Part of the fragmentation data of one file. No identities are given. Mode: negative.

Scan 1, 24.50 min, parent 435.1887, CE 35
|m/z|I(rel)|
|:-:|:-:|
|367.1238|999|
|368.0739|192|

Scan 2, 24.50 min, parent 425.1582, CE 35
|m/z|I(rel)|
|:-:|:-:|
|367.1067|999|
|368.0739|213|

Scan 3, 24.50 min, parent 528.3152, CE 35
|m/z|I(rel)|
|:-:|:-:|
|448.2381|999|
|449.2097|260|

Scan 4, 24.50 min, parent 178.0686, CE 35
|m/z|I(rel)|
|:-:|:-:|
|133.9800|999|

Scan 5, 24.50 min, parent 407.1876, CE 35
|m/z|I(rel)|
|:-:|:-:|
|339.1992|999|
|340.2025|189|

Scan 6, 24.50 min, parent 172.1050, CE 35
|m/z|I(rel)|
|:-:|:-:|
|156.0204|999|
|157.0107|676|

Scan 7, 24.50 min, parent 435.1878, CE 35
|m/z|I(rel)|
|:-:|:-:|
|367.0719|999|
|368.0693|117|

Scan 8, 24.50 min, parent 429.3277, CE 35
|m/z|I(rel)|
|:-:|:-:|
|145.0653|85|
|201.0971|476|
|219.1094|726|
|227.2244|999|
|228.2278|112|
|234.1006|331|
|361.0042|91|
|361.2015|120|
|373.1893|207|
|384.2558|142|

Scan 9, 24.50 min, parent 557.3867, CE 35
|m/z|I(rel)|
|:-:|:-:|
|247.1433|64|
|347.1685|99|
|375.2020|103|
|401.2930|138|
|415.3102|71|
|429.3268|999|
|430.3302|177|
|443.3435|298|
|444.3474|56|
|489.2340|74|

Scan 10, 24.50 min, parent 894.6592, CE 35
|m/z|I(rel)|
|:-:|:-:|
|834.6368|999|
|835.6409|306|
|847.5214|39|

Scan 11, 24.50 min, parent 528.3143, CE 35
|m/z|I(rel)|
|:-:|:-:|
|448.2425|999|
|449.2310|251|

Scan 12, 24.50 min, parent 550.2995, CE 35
|m/z|I(rel)|
|:-:|:-:|
|425.1595|192|
|430.3382|999|
|431.3413|234|
|437.2952|141|
|453.2757|745|
|454.2794|140|
|475.2594|162|
|482.8392|165|
|506.3046|314|
|532.2854|246|

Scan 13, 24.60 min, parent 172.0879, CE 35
|m/z|I(rel)|
|:-:|:-:|
|155.9595|999|
|156.9621|670|

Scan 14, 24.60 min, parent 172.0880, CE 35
|m/z|I(rel)|
|:-:|:-:|
|155.9687|999|
|157.0034|706|

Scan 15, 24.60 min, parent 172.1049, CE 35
|m/z|I(rel)|
|:-:|:-:|
|155.9632|999|
|156.9730|671|

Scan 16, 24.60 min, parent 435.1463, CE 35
|m/z|I(rel)|
|:-:|:-:|
|367.0856|999|
|368.0847|189|

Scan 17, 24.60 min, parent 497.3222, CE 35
|m/z|I(rel)|
|:-:|:-:|
|241.0937|50|
|361.0095|112|
|361.2021|80|
|369.1531|85|
|417.2517|78|
|428.9993|65|
|429.3277|720|
|430.3306|140|
|451.3115|999|
|452.3155|183|

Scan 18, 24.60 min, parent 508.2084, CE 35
|m/z|I(rel)|
|:-:|:-:|
|283.2637|222|
|369.1735|229|
|418.2120|999|
|419.2151|223|
|439.8713|97|
|441.1587|68|
|449.2534|305|
|450.2564|127|
|463.2095|645|
|464.2113|132|

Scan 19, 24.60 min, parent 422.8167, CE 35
|m/z|I(rel)|
|:-:|:-:|
|187.0066|102|
|212.0019|88|
|286.8597|47|
|334.8364|53|
|342.1060|79|
|343.1195|60|
|354.8278|999|
|354.9207|72|
|355.8281|138|
|378.8257|87|

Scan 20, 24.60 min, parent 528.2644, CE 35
|m/z|I(rel)|
|:-:|:-:|
|448.2579|999|
|449.2109|244|

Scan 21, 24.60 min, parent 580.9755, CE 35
|m/z|I(rel)|
|:-:|:-:|
|223.0165|43|
|228.9656|106|
|248.9738|99|
|283.0036|41|
|367.1872|45|
|404.2798|76|
|414.9741|999|
|415.9776|57|
|419.2899|39|
|444.9275|40|

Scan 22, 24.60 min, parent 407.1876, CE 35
|m/z|I(rel)|
|:-:|:-:|
|187.0066|174|
|231.0327|81|
|338.7629|62|
|338.8002|185|
|338.8575|133|
|339.1994|999|
|339.9123|175|
|340.2028|160|
|387.2754|112|
|388.2779|69|

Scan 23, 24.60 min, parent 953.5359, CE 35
|m/z|I(rel)|
|:-:|:-:|
|885.5476|999|
|886.5509|329|

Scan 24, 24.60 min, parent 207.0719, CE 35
|m/z|I(rel)|
|:-:|:-:|
|101.0346|40|
|105.0666|86|
|138.9245|49|
|139.0152|70|
|161.0617|999|
|162.0650|47|
|163.0929|105|
|164.0882|129|
|172.1052|95|
|178.9208|65|

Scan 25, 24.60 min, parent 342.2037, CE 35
|m/z|I(rel)|
|:-:|:-:|
|238.1225|43|
|268.1233|81|
|293.1824|57|
|294.1902|43|
|307.1867|70|
|310.1741|120|
|324.1908|999|
|326.1705|51|
|327.1784|112|
|342.2030|738|

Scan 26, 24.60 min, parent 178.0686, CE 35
|m/z|I(rel)|
|:-:|:-:|
|134.0516|999|

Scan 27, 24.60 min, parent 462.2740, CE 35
|m/z|I(rel)|
|:-:|:-:|
|279.2010|53|
|300.1539|999|
|301.1575|123|
|312.1551|490|
|313.1611|121|
|394.9277|46|
|414.2602|36|
|444.2606|647|
|445.2643|150|
|462.2728|182|

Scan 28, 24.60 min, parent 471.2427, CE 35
|m/z|I(rel)|
|:-:|:-:|
|254.9941|163|
|334.8222|159|
|334.8598|171|
|351.1631|999|
|352.1665|197|
|402.8258|406|
|402.8499|937|
|402.9242|407|
|413.1995|254|
|427.2334|352|

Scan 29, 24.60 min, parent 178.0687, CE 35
|m/z|I(rel)|
|:-:|:-:|
|133.9918|999|

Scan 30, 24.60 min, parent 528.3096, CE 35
|m/z|I(rel)|
|:-:|:-:|
|448.3445|999|
|449.3482|236|

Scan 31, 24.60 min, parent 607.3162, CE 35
|m/z|I(rel)|
|:-:|:-:|
|470.7445|76|
|470.8324|127|
|470.9155|78|
|521.2054|168|
|538.7313|139|
|538.8203|370|
|538.8974|194|
|539.0986|225|
|550.2444|273|
|607.3147|999|

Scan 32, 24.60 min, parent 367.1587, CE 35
|m/z|I(rel)|
|:-:|:-:|
|184.9837|290|
|200.9542|999|
|239.1286|187|
|251.1286|254|
|255.1598|401|
|298.8868|196|
|299.2584|297|
|299.9190|257|
|323.2223|270|
|349.2019|446|

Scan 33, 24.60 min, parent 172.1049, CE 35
|m/z|I(rel)|
|:-:|:-:|
|155.9818|999|
|156.9634|691|

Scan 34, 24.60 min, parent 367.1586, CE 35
|m/z|I(rel)|
|:-:|:-:|
|184.9836|303|
|200.9541|999|
|201.9574|32|
|299.2587|64|
|299.9188|37|

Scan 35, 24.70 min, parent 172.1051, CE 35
|m/z|I(rel)|
|:-:|:-:|
|155.9455|999|
|156.9884|716|
|158.0832|45|

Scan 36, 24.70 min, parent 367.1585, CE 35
|m/z|I(rel)|
|:-:|:-:|
|131.0356|165|
|184.9836|271|
|200.9540|999|
|231.9307|113|
|298.1560|135|
|298.8868|172|
|299.2584|245|
|299.9187|310|
|309.1734|702|
|323.9166|99|

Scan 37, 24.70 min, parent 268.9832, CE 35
|m/z|I(rel)|
|:-:|:-:|
|118.9920|999|
|205.1227|41|
|222.0679|47|
|238.0994|75|
|252.0661|142|

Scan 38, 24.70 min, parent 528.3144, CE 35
|m/z|I(rel)|
|:-:|:-:|
|448.2262|999|
|449.2409|271|

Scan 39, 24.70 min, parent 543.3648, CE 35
|m/z|I(rel)|
|:-:|:-:|
|219.1041|38|
|227.2192|36|
|407.2215|37|
|415.3049|171|
|416.3084|32|
|429.3216|999|
|430.3253|190|
|443.3393|89|
|543.3671|30|

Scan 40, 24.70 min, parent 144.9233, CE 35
|m/z|I(rel)|
|:-:|:-:|
|83.0488|131|
|83.9295|42|
|101.0588|134|
|101.9317|999|
|102.0540|174|
|115.9183|196|
|126.0535|56|
|127.0375|34|

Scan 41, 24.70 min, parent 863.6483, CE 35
|m/z|I(rel)|
|:-:|:-:|
|281.2788|176|
|283.2946|505|
|297.0697|91|
|417.2834|90|
|419.2992|599|
|420.3028|102|
|579.3501|206|
|581.3660|999|
|582.3696|225|
|599.3781|172|

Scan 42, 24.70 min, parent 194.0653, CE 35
|m/z|I(rel)|
|:-:|:-:|
|149.9554|999|

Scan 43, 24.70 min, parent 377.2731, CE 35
|m/z|I(rel)|
|:-:|:-:|
|240.9281|93|
|269.2478|30|
|297.1124|82|
|298.1444|999|
|308.8451|54|
|308.9157|116|
|309.1733|91|

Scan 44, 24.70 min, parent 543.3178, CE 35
|m/z|I(rel)|
|:-:|:-:|
|219.0865|34|
|227.2006|37|
|407.1864|48|
|415.2693|144|
|429.2850|999|
|430.2883|145|
|443.3004|51|

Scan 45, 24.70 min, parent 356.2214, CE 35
|m/z|I(rel)|
|:-:|:-:|
|149.1119|70|
|194.1010|999|
|195.1049|66|
|310.2236|45|
|338.2085|30|

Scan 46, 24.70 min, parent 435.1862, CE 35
|m/z|I(rel)|
|:-:|:-:|
|298.9153|30|
|367.1925|999|
|368.1961|185|

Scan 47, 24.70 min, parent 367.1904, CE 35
|m/z|I(rel)|
|:-:|:-:|
|200.9710|696|
|251.1499|221|
|255.1815|327|
|298.9125|240|
|299.9446|313|
|309.1275|999|
|309.2000|248|
|323.2503|265|
|331.1116|197|
|349.2317|405|

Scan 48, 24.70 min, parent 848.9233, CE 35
|m/z|I(rel)|
|:-:|:-:|
|368.9762|52|
|454.9541|999|
|455.9579|45|
|788.6634|241|
|797.6542|141|
|798.6570|297|
|799.6680|699|

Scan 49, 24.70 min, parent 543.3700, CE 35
|m/z|I(rel)|
|:-:|:-:|
|219.1096|32|
|227.2248|37|
|415.3102|133|
|429.3271|999|
|430.3306|175|
|443.3440|43|

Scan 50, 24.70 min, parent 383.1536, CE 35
|m/z|I(rel)|
|:-:|:-:|
|172.9910|291|
|187.0066|254|
|314.7830|269|
|325.1837|588|
|337.9042|250|
|339.1990|999|
|340.2010|241|
|358.1812|621|
|364.1846|286|
|365.1761|201|

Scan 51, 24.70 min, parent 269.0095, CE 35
|m/z|I(rel)|
|:-:|:-:|
|119.0045|999|
|127.0638|52|
|145.0761|66|
|161.1240|35|
|189.0741|40|
|200.9002|31|
|201.1592|34|
|205.1436|197|
|225.2441|37|
|251.1649|90|

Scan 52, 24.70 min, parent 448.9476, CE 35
|m/z|I(rel)|
|:-:|:-:|
|154.9730|999|
|262.9754|164|
|282.9816|217|
|312.9722|134|
|351.1637|104|
|354.9609|128|
|380.9600|217|
|387.3260|186|
|414.1907|79|
|431.3161|98|

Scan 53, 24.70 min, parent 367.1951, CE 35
|m/z|I(rel)|
|:-:|:-:|
|185.0034|310|
|200.9753|999|
|205.1809|129|
|230.9235|130|
|231.9551|182|
|298.9169|428|
|299.2894|133|
|299.9492|545|
|309.2042|138|
|323.9492|170|

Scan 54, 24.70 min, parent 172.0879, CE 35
|m/z|I(rel)|
|:-:|:-:|
|155.9896|999|
|156.9761|690|

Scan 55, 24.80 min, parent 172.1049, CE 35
|m/z|I(rel)|
|:-:|:-:|
|156.0536|999|
|157.0071|673|

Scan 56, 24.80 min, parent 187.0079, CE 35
|m/z|I(rel)|
|:-:|:-:|
|81.9517|361|
|81.9632|77|
|82.9595|217|
|108.0514|999|
|109.0272|786|
|125.0945|668|
|129.9334|102|
|142.9410|132|
|144.9583|149|
|157.9275|142|

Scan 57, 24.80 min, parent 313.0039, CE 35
|m/z|I(rel)|
|:-:|:-:|
|269.0223|999|

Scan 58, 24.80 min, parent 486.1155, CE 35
|m/z|I(rel)|
|:-:|:-:|
|268.9772|414|
|312.9378|999|

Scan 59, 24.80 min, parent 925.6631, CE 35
|m/z|I(rel)|
|:-:|:-:|
|797.6523|489|
|857.5206|712|
|857.6699|853|
|858.5210|382|
|858.6753|284|
|864.6802|999|
|865.6857|466|
|877.5533|330|
|878.5609|140|
|879.5673|224|

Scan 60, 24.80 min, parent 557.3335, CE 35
|m/z|I(rel)|
|:-:|:-:|
|201.0757|30|
|219.0865|77|
|227.2009|50|
|268.9821|32|
|347.1340|167|
|429.2850|999|
|430.2885|162|
|443.3005|438|
|444.3039|77|
|457.3163|85|

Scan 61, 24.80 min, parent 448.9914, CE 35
|m/z|I(rel)|
|:-:|:-:|
|154.9900|999|
|263.0026|189|
|283.0106|247|
|313.0039|205|
|354.9956|109|
|380.9976|476|
|387.3649|299|
|389.3443|152|
|414.2303|110|
|431.3587|137|

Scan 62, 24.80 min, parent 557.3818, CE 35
|m/z|I(rel)|
|:-:|:-:|
|219.1045|63|
|227.2195|51|
|347.1637|175|
|429.3219|999|
|430.3255|187|
|443.3388|120|

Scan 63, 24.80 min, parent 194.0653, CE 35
|m/z|I(rel)|
|:-:|:-:|
|150.0111|999|

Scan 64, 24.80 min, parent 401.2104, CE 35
|m/z|I(rel)|
|:-:|:-:|
|194.1011|999|
|195.1046|76|
|324.1908|30|
|332.8756|219|
|338.2078|101|
|339.2121|43|
|355.2126|712|
|356.2156|88|
|382.2387|33|
|383.3325|35|

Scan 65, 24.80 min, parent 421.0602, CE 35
|m/z|I(rel)|
|:-:|:-:|
|341.1026|999|
|342.1060|148|
|352.9183|60|

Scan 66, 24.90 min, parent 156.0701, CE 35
|m/z|I(rel)|
|:-:|:-:|
|58.9952|57|
|74.0300|66|
|89.0309|172|
|95.0575|70|
|112.0491|107|
|112.0855|48|
|113.0695|136|
|115.0392|62|
|129.0564|999|
|138.9220|60|

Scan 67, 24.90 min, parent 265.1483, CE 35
|m/z|I(rel)|
|:-:|:-:|
|96.9582|999|
|196.8756|459|
|197.8642|105|
|197.8757|55|
|220.9711|38|
|223.0777|38|

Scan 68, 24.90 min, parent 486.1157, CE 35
|m/z|I(rel)|
|:-:|:-:|
|268.9318|398|
|312.9526|999|

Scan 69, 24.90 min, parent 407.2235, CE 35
|m/z|I(rel)|
|:-:|:-:|
|229.0366|36|
|327.1862|47|
|339.2291|999|
|340.2326|189|

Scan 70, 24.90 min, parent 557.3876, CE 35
|m/z|I(rel)|
|:-:|:-:|
|201.0981|34|
|219.1106|83|
|227.2254|53|
|347.1695|160|
|429.3278|999|
|430.3313|177|
|443.3448|479|
|444.3482|95|
|457.3617|68|

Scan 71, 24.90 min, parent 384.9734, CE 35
|m/z|I(rel)|
|:-:|:-:|
|112.9975|127|
|180.9914|64|
|248.9852|999|
|305.2057|49|
|316.9050|66|
|316.9788|718|
|325.2160|170|
|326.2194|99|
|356.8969|51|
|358.2166|101|

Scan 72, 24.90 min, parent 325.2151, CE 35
|m/z|I(rel)|
|:-:|:-:|
|170.0200|15|
|183.0290|298|
|184.0371|44|
|197.0461|35|
|198.0540|19|
|261.2468|16|
|325.2143|999|

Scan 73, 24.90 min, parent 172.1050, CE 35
|m/z|I(rel)|
|:-:|:-:|
|156.0041|960|
|156.9802|999|

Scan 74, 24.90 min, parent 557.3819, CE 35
|m/z|I(rel)|
|:-:|:-:|
|219.1046|69|
|241.2364|46|
|347.1637|78|
|429.3220|756|
|430.3242|74|
|443.3388|999|
|444.3423|199|
|457.3556|151|
|458.3597|36|
|489.2329|46|

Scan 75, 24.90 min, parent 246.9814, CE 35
|m/z|I(rel)|
|:-:|:-:|
|130.9529|44|
|180.9476|999|

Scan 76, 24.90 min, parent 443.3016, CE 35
|m/z|I(rel)|
|:-:|:-:|
|145.0497|73|
|201.0760|429|
|219.0867|665|
|238.9310|189|
|241.2166|999|
|242.2199|107|
|306.9185|901|
|374.9056|283|
|399.2896|93|
|425.2661|114|

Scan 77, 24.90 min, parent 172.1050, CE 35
|m/z|I(rel)|
|:-:|:-:|
|155.9629|999|
|156.9832|717|

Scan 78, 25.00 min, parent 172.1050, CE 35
|m/z|I(rel)|
|:-:|:-:|
|155.9732|999|
|156.9844|692|

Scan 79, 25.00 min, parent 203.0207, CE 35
|m/z|I(rel)|
|:-:|:-:|
|79.9641|294|
|80.9719|140|
|107.0708|71|
|114.9590|34|
|122.0718|63|
|123.0560|999|
|124.0593|49|
|158.9533|95|
|159.0593|34|
|160.0543|41|

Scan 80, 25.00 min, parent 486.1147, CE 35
|m/z|I(rel)|
|:-:|:-:|
|268.9405|390|
|312.9187|999|

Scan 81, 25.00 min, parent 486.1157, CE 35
|m/z|I(rel)|
|:-:|:-:|
|268.9567|420|
|312.9521|999|

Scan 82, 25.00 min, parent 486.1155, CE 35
|m/z|I(rel)|
|:-:|:-:|
|268.9724|452|
|312.9081|999|

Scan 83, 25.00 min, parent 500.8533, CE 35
|m/z|I(rel)|
|:-:|:-:|
|296.8896|235|
|364.8771|999|
|374.9065|121|
|432.0262|405|
|432.8645|590|
|433.0561|276|
|443.1717|165|
|455.1780|640|
|456.1814|174|
|457.4404|316|

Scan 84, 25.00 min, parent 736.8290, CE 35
|m/z|I(rel)|
|:-:|:-:|
|303.2317|55|
|328.9027|138|
|396.8908|392|
|464.8776|699|
|499.3619|82|
|532.8647|391|
|600.8523|999|
|601.8542|87|
|668.7731|61|
|668.8351|277|

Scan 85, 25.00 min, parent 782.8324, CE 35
|m/z|I(rel)|
|:-:|:-:|
|306.9189|74|
|374.9067|169|
|442.8942|159|
|510.8810|804|
|578.8683|652|
|646.7943|78|
|646.8557|999|
|714.7695|98|
|714.8439|361|
|768.0745|93|

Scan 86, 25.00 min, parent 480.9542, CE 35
|m/z|I(rel)|
|:-:|:-:|
|255.2324|83|
|344.7989|263|
|344.8504|202|
|368.9759|88|
|369.1735|57|
|412.7841|222|
|412.8534|87|
|412.9659|245|
|413.1996|999|
|414.2027|66|

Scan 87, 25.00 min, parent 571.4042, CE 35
|m/z|I(rel)|
|:-:|:-:|
|219.1102|54|
|241.2422|49|
|347.1693|117|
|429.3273|46|
|434.9046|101|
|443.3444|999|
|444.3481|190|
|457.3614|246|
|458.3650|49|
|502.8980|73|

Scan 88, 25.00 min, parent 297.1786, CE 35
|m/z|I(rel)|
|:-:|:-:|
|170.0175|14|
|183.0265|404|
|184.0346|252|
|197.0436|17|
|198.0516|28|
|213.0730|21|
|228.9217|37|
|233.2104|32|
|281.0396|14|
|297.1780|999|

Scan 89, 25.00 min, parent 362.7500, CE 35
|m/z|I(rel)|
|:-:|:-:|
|255.2583|999|
|283.0891|45|
|294.2114|67|
|316.9013|41|
|344.8984|274|
|345.8991|41|
|362.7491|155|

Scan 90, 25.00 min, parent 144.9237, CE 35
|m/z|I(rel)|
|:-:|:-:|
|100.9317|999|

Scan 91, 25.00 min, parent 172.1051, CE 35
|m/z|I(rel)|
|:-:|:-:|
|155.9950|999|
|156.9575|693|
|156.9618|112|

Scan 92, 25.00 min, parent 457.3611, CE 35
|m/z|I(rel)|
|:-:|:-:|
|173.0999|173|
|201.0972|127|
|219.1096|191|
|227.2247|999|
|229.1314|650|
|247.1437|951|
|255.2587|392|
|388.8966|127|
|400.1223|554|
|439.2157|211|

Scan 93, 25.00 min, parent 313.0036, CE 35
|m/z|I(rel)|
|:-:|:-:|
|268.9478|999|

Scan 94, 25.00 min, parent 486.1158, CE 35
|m/z|I(rel)|
|:-:|:-:|
|268.9841|999|
|312.9315|917|
|312.9358|399|

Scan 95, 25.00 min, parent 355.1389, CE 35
|m/z|I(rel)|
|:-:|:-:|
|112.9850|999|
|194.0816|287|
|276.1599|196|
|286.8609|193|
|293.2843|170|
|297.1524|173|
|299.0795|262|
|311.1679|568|
|312.1701|104|
|337.1471|109|

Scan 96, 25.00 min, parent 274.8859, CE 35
|m/z|I(rel)|
|:-:|:-:|
|195.0614|55|
|206.9049|999|
|206.9832|64|
|206.9957|32|
|207.8927|183|
|207.9056|89|

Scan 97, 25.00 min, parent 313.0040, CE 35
|m/z|I(rel)|
|:-:|:-:|
|268.9258|999|

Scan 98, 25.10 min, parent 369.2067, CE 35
|m/z|I(rel)|
|:-:|:-:|
|151.0882|139|
|205.1766|86|
|243.2172|74|
|295.1956|73|
|303.0333|96|
|311.1956|122|
|312.1999|876|
|313.2039|224|
|351.2634|999|
|352.2668|308|

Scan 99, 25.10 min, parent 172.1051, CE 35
|m/z|I(rel)|
|:-:|:-:|
|156.0326|999|
|156.9997|674|

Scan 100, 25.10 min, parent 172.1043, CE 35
|m/z|I(rel)|
|:-:|:-:|
|131.0738|50|
|156.0712|999|
|157.0796|159|

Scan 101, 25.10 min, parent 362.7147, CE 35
|m/z|I(rel)|
|:-:|:-:|
|235.1334|109|
|255.2326|999|
|283.0603|169|
|294.1821|67|
|295.1370|88|
|304.9729|61|
|315.2292|59|
|319.1910|58|
|344.8642|201|
|362.7135|217|

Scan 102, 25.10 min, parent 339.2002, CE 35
|m/z|I(rel)|
|:-:|:-:|
|183.0692|999|
|184.0399|47|
|184.0478|59|
|271.2396|59|
|321.0948|57|

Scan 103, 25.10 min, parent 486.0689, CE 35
|m/z|I(rel)|
|:-:|:-:|
|268.9465|393|
|312.9380|999|

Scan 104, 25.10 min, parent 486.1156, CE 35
|m/z|I(rel)|
|:-:|:-:|
|268.9622|421|
|312.9053|999|

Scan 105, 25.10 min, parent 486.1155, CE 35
|m/z|I(rel)|
|:-:|:-:|
|268.9261|377|
|312.9302|999|

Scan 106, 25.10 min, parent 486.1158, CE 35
|m/z|I(rel)|
|:-:|:-:|
|268.9452|423|
|312.9454|999|

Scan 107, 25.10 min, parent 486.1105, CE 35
|m/z|I(rel)|
|:-:|:-:|
|269.0049|615|
|312.9987|999|
|314.0024|51|

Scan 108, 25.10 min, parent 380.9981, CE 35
|m/z|I(rel)|
|:-:|:-:|
|246.0636|371|
|269.0101|194|
|298.1749|743|
|299.1781|191|
|300.1803|324|
|312.2029|464|
|312.8178|169|
|312.8694|87|
|313.0040|999|
|363.2175|87|

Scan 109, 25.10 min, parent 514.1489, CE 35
|m/z|I(rel)|
|:-:|:-:|
|269.0099|668|
|313.0037|999|
|314.0073|49|
|379.1929|115|

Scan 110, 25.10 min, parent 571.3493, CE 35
|m/z|I(rel)|
|:-:|:-:|
|219.0865|55|
|241.2166|53|
|347.1340|120|
|434.8614|75|
|435.1452|63|
|443.3006|999|
|444.3041|165|
|457.3163|238|
|458.3201|43|
|502.8492|55|

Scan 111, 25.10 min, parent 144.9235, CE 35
|m/z|I(rel)|
|:-:|:-:|
|100.9339|999|
|101.9327|48|

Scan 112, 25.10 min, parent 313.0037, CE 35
|m/z|I(rel)|
|:-:|:-:|
|268.9073|999|
|268.9119|254|

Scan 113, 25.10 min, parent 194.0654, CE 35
|m/z|I(rel)|
|:-:|:-:|
|100.0144|33|
|137.0383|31|
|150.0711|999|
|151.0746|58|

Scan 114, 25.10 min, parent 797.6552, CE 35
|m/z|I(rel)|
|:-:|:-:|
|447.2986|9|
|449.3142|22|
|708.5700|15|
|726.5796|55|
|797.6532|999|

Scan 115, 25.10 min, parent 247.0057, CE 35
|m/z|I(rel)|
|:-:|:-:|
|130.9959|49|
|180.9557|999|

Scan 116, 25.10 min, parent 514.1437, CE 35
|m/z|I(rel)|
|:-:|:-:|
|269.0043|657|
|270.0076|30|
|312.9982|999|
|314.0018|45|
|367.1890|38|
|369.2050|75|
|379.1877|141|
|399.2120|33|
|447.0379|174|
|457.3560|41|

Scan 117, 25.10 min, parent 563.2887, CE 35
|m/z|I(rel)|
|:-:|:-:|
|426.9216|517|
|427.1341|363|
|437.1612|138|
|477.1792|267|
|494.7452|463|
|494.8227|102|
|494.9098|121|
|495.8356|105|
|516.8866|103|
|563.2886|999|

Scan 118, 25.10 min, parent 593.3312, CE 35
|m/z|I(rel)|
|:-:|:-:|
|241.0685|64|
|351.1055|113|
|369.1159|396|
|443.3008|78|
|462.2855|65|
|465.2825|999|
|466.2860|179|
|479.2981|350|
|480.3014|65|
|575.3190|149|
